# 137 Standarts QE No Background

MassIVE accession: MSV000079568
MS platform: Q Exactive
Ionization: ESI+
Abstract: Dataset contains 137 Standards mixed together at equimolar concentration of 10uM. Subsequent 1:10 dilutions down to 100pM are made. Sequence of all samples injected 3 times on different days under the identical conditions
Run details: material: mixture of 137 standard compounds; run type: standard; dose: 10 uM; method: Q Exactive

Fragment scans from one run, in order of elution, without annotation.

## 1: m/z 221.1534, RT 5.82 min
peak 145.101 12
peak 163.112 100
peak 203.143 4
peak 221.153 20

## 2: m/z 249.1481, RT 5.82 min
peak 107.086 32
peak 123.080 23
peak 133.101 24
peak 145.101 49
peak 161.096 40
peak 163.112 35
peak 173.096 59
peak 185.132 22
peak 189.127 29
peak 191.106 79
peak 203.143 33
peak 213.127 23
peak 231.138 45
peak 249.148 100

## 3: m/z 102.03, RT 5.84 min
peak 79.018 100
peak 84.053 9
peak 88.000 9
peak 88.024 27

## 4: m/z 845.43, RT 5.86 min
peak 95.050 20
peak 95.086 57
peak 107.086 43
peak 109.065 27
peak 123.081 63
peak 135.080 26
peak 145.101 26
peak 147.117 20
peak 151.075 100
peak 155.154 24
peak 161.096 25
peak 163.112 70
peak 179.107 23
peak 191.106 23

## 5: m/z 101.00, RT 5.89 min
peak 82.012 11
peak 83.050 100
peak 86.004 7
peak 87.002 11
peak 89.002 13
peak 101.004 8

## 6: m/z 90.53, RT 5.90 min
peak 79.018 89
peak 84.946 7
peak 88.005 100
peak 88.024 29

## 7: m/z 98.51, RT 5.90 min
peak 76.999 8
peak 77.999 25
peak 81.070 20
peak 86.004 18
peak 87.005 100
peak 90.948 9
peak 96.010 8

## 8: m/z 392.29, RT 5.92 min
peak 149.023 100
peak 150.027 49
peak 153.138 6
peak 155.154 4
peak 167.034 6
peak 262.102 8
peak 272.087 10
peak 286.102 6
peak 288.118 10
peak 304.149 11
peak 314.132 5
peak 331.099 4
peak 332.108 6

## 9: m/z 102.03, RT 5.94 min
peak 79.018 100
peak 84.053 5
peak 88.024 19

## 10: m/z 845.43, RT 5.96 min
peak 95.049 22
peak 95.086 53
peak 107.086 52
peak 109.065 31
peak 123.081 76
peak 135.081 32
peak 145.101 27
peak 151.075 100
peak 155.154 21
peak 161.096 21
peak 163.112 83
peak 173.096 22
peak 179.107 29
peak 191.107 23

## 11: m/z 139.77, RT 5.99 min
peak 80.946 35
peak 98.956 5
peak 98.962 5
peak 111.969 22
peak 112.112 18
peak 116.966 100
peak 116.973 35
peak 122.032 7

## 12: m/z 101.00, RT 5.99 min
peak 82.012 8
peak 83.050 100
peak 87.002 7
peak 89.002 11

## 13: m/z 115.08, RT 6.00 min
peak 97.065 100

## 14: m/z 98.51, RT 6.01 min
peak 76.999 5
peak 77.999 26
peak 79.055 5
peak 81.070 25
peak 86.004 22
peak 87.005 100
peak 90.948 11
peak 96.010 7

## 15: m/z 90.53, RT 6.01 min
peak 79.019 39
peak 84.946 6
peak 88.005 100

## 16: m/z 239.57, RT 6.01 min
peak 199.055 19
peak 200.060 9
peak 218.042 100

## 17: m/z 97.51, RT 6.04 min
peak 76.999 30
peak 86.004 100
peak 95.009 16

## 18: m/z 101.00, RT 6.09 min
peak 77.997 9
peak 82.011 14
peak 83.050 100
peak 86.004 5
peak 87.002 11
peak 89.003 17
peak 101.003 9

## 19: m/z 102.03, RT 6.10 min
peak 79.018 100
peak 84.053 8
peak 88.024 26

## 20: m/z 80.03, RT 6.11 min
peak 76.999 100

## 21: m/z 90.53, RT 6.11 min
peak 79.018 52
peak 84.946 5
peak 87.005 6
peak 88.005 100
peak 88.024 14

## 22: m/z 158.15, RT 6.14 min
peak 79.022 1
peak 83.086 8
peak 84.081 9
peak 102.092 16
peak 158.154 100

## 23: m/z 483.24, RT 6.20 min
peak 147.080 32
peak 171.080 31
peak 187.075 31
peak 213.126 46
peak 223.112 31
peak 225.127 33
peak 263.143 31
peak 265.158 33
peak 275.141 63
peak 293.154 68
peak 303.138 37
peak 311.163 26
peak 321.148 100
peak 339.159 66

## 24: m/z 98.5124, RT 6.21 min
peak 77.999 13
peak 81.070 18
peak 86.004 14
peak 87.005 100
peak 90.948 8
peak 96.010 6

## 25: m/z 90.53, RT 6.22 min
peak 79.018 35
peak 84.946 5
peak 88.005 100

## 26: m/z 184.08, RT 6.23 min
peak 101.950 10
peak 104.133 5
peak 105.034 82
peak 106.037 100
peak 124.927 4
peak 142.015 6
peak 178.956 5
peak 184.083 51

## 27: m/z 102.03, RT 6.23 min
peak 79.018 100
peak 84.053 8
peak 88.001 7
peak 88.024 21

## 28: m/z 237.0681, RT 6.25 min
peak 198.057 21
peak 216.045 100

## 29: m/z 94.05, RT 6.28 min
peak 80.035 100
peak 82.014 77

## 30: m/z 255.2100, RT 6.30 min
peak 81.070 12
peak 107.086 6
peak 109.101 6
peak 121.101 10
peak 131.085 6
peak 133.101 20
peak 135.117 7
peak 145.101 32
peak 147.117 31
peak 159.117 30
peak 161.132 7
peak 173.132 12
peak 199.148 9
peak 255.210 100

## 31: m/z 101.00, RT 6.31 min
peak 82.011 8
peak 83.050 100
peak 87.002 10
peak 89.002 12
peak 101.004 11

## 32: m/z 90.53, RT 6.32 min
peak 79.018 28
peak 84.946 5
peak 88.005 100

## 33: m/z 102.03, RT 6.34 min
peak 79.018 100
peak 84.053 5
peak 88.023 29

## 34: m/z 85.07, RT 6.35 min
peak 84.921 2
peak 84.960 80
peak 85.029 18
peak 85.065 100

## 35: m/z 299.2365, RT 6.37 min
peak 85.065 29
peak 131.086 17
peak 147.117 19
peak 149.132 22
peak 159.117 37
peak 161.132 54
peak 171.117 18
peak 175.148 19
peak 185.132 21
peak 199.148 18
peak 211.148 17
peak 225.164 17
peak 281.226 100
peak 299.236 36

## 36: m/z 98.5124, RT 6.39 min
peak 76.999 7
peak 77.999 17
peak 81.070 24
peak 86.004 11
peak 87.005 100
peak 90.948 9
peak 96.010 8

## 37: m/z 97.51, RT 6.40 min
peak 76.999 45
peak 79.055 18
peak 86.004 100
peak 95.009 25

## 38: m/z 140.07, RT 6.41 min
peak 98.976 80
peak 111.969 5
peak 114.089 4
peak 116.965 6
peak 116.986 48
peak 134.996 15
peak 140.068 100

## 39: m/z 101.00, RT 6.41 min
peak 82.012 7
peak 83.050 100
peak 89.003 11
peak 101.004 6

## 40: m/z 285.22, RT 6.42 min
peak 95.086 5
peak 97.065 49
peak 123.081 38
peak 137.096 6
peak 145.101 6
peak 147.117 10
peak 159.117 6
peak 161.132 8
peak 173.132 25
peak 175.148 73
peak 215.143 11
peak 227.180 6
peak 267.210 28
peak 285.221 100

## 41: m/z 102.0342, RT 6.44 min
peak 79.018 100
peak 84.053 6
peak 88.023 38

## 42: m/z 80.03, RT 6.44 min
peak 76.999 100

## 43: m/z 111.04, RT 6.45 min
peak 83.049 5
peak 83.086 5
peak 88.005 100
peak 91.055 4
peak 93.070 18
peak 97.010 33

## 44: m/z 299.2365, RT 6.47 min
peak 85.065 30
peak 133.101 17
peak 147.117 23
peak 149.132 22
peak 159.117 32
peak 161.132 53
peak 171.117 18
peak 175.148 21
peak 185.132 18
peak 189.127 20
peak 199.148 18
peak 225.164 20
peak 281.226 100
peak 299.236 47

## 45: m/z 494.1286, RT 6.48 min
peak 224.087 12
peak 266.134 100
peak 267.142 6
peak 369.137 14
peak 411.184 70
peak 494.129 7

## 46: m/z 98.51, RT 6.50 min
peak 76.999 4
peak 77.999 20
peak 79.055 5
peak 81.070 16
peak 86.004 6
peak 87.005 100
peak 90.948 9
peak 96.010 5

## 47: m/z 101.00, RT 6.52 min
peak 77.997 4
peak 82.012 9
peak 83.050 100
peak 87.002 4
peak 89.002 18
peak 98.008 4
peak 101.004 5

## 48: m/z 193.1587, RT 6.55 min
peak 93.070 13
peak 95.086 12
peak 97.102 10
peak 107.086 17
peak 109.065 46
peak 109.101 12
peak 119.086 20
peak 123.117 24
peak 133.101 13
peak 135.117 33
peak 137.096 12
peak 149.132 12
peak 175.148 54
peak 193.159 100

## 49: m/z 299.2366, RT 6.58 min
peak 85.065 29
peak 135.117 18
peak 147.117 21
peak 149.132 21
peak 157.101 16
peak 159.117 34
peak 161.132 46
peak 171.117 17
peak 189.127 16
peak 199.148 19
peak 211.148 18
peak 225.163 18
peak 281.226 100
peak 299.235 44

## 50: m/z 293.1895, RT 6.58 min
peak 91.055 8
peak 105.070 12
peak 119.086 11
peak 121.065 14
peak 133.101 34
peak 147.080 100
peak 161.096 12
peak 171.080 20
peak 173.096 81
peak 197.096 7
peak 199.111 9
peak 223.112 7
peak 237.127 7
peak 293.189 32

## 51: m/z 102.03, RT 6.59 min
peak 79.018 100
peak 84.053 7
peak 88.001 8
peak 88.024 24
peak 90.001 4

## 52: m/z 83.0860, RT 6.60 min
peak 82.910 3
peak 83.016 14
peak 83.021 6
peak 83.050 100
peak 83.061 55
peak 83.086 23

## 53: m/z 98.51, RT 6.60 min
peak 76.999 4
peak 77.999 18
peak 79.055 5
peak 81.070 23
peak 86.004 14
peak 87.005 100
peak 90.948 9
peak 95.009 4
peak 96.010 8

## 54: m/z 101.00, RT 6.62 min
peak 83.050 100
peak 87.002 7
peak 89.002 20

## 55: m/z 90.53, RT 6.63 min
peak 79.018 16
peak 84.946 7
peak 88.005 100

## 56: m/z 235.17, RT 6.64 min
peak 179.106 21
peak 217.194 1
peak 220.095 3
peak 235.169 100

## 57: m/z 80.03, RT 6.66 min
peak 76.999 100

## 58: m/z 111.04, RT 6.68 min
peak 88.005 100
peak 93.070 8
peak 97.010 44

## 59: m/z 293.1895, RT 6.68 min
peak 91.055 10
peak 105.070 14
peak 119.085 12
peak 121.065 14
peak 133.101 33
peak 147.080 100
peak 161.096 10
peak 171.080 18
peak 173.096 88
peak 197.095 7
peak 199.111 10
peak 223.112 7
peak 237.127 6
peak 293.189 34

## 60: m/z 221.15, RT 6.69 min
peak 145.101 13
peak 163.112 100
peak 221.153 17
